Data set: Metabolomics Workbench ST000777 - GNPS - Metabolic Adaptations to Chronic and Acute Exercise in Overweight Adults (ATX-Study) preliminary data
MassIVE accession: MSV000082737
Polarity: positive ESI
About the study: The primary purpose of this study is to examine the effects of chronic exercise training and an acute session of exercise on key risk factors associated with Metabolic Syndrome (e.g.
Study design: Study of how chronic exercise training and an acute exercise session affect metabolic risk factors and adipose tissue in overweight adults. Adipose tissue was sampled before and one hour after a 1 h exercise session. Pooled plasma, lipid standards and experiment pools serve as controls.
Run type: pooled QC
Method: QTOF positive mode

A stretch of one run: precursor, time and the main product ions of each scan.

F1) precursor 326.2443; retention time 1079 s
++++ [over 60%]:
87.0455
+++ [25 to 60%]:
84.0891 88.1123 89.0639 326.2426
++ [5 to 25%]:
73.0302 178.0118

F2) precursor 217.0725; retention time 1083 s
++++ [over 60%]:
98.9743
+++ [25 to 60%]:
114.9194 157.0140 158.9454
++ [5 to 25%]:
54.9918 156.9278 217.0745

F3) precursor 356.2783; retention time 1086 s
++++ [over 60%]:
227.1289 356.2760
+++ [25 to 60%]:
283.1826
++ [5 to 25%]:
121.0674 165.0938 296.1039 311.1676
+ [up to 5%]:
73.0292 89.0605 133.0868

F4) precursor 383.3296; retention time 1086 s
++++ [over 60%]:
322.9915 383.3297
+++ [25 to 60%]:
218.9472
++ [5 to 25%]:
88.1158 112.9205 130.9328 154.9398 172.9792 174.9262 176.9297 200.9772 201.0095 202.9710 216.9714 218.9088 219.0206 234.9825 257.0046 262.9386 262.9674 271.1467 278.9723 322.9568 323.0312 339.0084
+ [up to 5%]:
180.9790 242.9844 321.0117

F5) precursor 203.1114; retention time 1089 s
++++ [over 60%]:
143.0584
+++ [25 to 60%]:
83.0001
++ [5 to 25%]:
101.0069 101.0106 203.1111

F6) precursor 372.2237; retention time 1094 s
++++ [over 60%]:
355.1134 355.1960 372.2193
++ [5 to 25%]:
89.0626 133.0832 251.9105 274.8687 327.1979
+ [up to 5%]:
327.0076

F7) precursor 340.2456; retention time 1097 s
++++ [over 60%]:
340.2467
+++ [25 to 60%]:
211.0993 257.9727
++ [5 to 25%]:
98.9768 102.1263 103.0378 159.0040 211.0875 219.0523 220.0199 220.9210
+ [up to 5%]:
59.0527 73.0323 88.1124 165.0995 174.9398 219.9152

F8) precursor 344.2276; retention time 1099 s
++++ [over 60%]:
327.0055 327.0782
+++ [25 to 60%]:
98.9848 174.9918 251.0019
++ [5 to 25%]:
152.0625 215.0235 327.2050
+ [up to 5%]:
153.0748 225.0125 233.0428 251.0500 283.9732

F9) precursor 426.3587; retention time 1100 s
++++ [over 60%]:
100.1138
+++ [25 to 60%]:
217.9684
++ [5 to 25%]:
88.1121 173.9909 199.9423 201.9531 288.9240 336.8602 365.9674 366.0122 382.0094
+ [up to 5%]:
55.0596 102.1299 218.1491 409.2610

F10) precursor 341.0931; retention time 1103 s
++++ [over 60%]:
341.0924
++ [5 to 25%]:
158.9010 194.9297 280.9227 296.8721 296.9548 296.9680
+ [up to 5%]:
236.9339

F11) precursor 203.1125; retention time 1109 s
++++ [over 60%]:
143.0558
+++ [25 to 60%]:
82.9982 101.0083 203.1112
++ [5 to 25%]:
185.0388 186.1136
+ [up to 5%]:
83.0222 98.9736 101.9483

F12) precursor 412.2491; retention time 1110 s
++++ [over 60%]:
412.2507
+++ [25 to 60%]:
100.1115
++ [5 to 25%]:
175.9154 193.9121 232.9164 262.0431 307.9235 325.2870 333.8738 351.9012 351.9369
+ [up to 5%]:
55.0571 83.0884 84.0788 88.1102 104.9916 273.8850 291.9315 307.9049 351.9780 367.9585 376.9212

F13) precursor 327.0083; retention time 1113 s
++++ [over 60%]:
98.9837 174.9930 251.0004 327.0044
++ [5 to 25%]:
80.9734 88.1099 215.0224
+ [up to 5%]:
240.1673

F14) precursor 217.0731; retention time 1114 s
++++ [over 60%]:
98.9767
+++ [25 to 60%]:
157.0221
++ [5 to 25%]:
155.0641 158.0095

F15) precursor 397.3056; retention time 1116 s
++++ [over 60%]:
216.9506
+++ [25 to 60%]:
256.9640 276.9368
++ [5 to 25%]:
216.9361 230.9587 258.9446 274.9481 317.0260 336.9855 337.0060 337.0641 337.2006 338.9713
+ [up to 5%]:
59.0609 88.1103 98.9766 169.0890 170.9271 188.9372 276.9598

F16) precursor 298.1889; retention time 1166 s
++++ [over 60%]:
281.1189 298.1893
+++ [25 to 60%]:
196.9157
++ [5 to 25%]:
136.9230 256.9631 263.1110
+ [up to 5%]:
73.0272

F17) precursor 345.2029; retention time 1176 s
++++ [over 60%]:
328.0808 345.1996
+++ [25 to 60%]:
181.0136 262.9828 328.0092
++ [5 to 25%]:
98.9846 104.9930 165.0042 174.9935 175.9944 178.9002 215.0299 216.0288 222.8818 225.0047 238.9126 240.9677 241.0832 251.0114 252.0090 282.9320 282.9582 300.8759 327.0692 328.2078
+ [up to 5%]:
225.0686 226.1184 263.0033

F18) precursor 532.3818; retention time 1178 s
++++ [over 60%]:
532.3809
+++ [25 to 60%]:
515.3611
++ [5 to 25%]:
412.0055 472.0198
+ [up to 5%]:
233.1922 277.2124
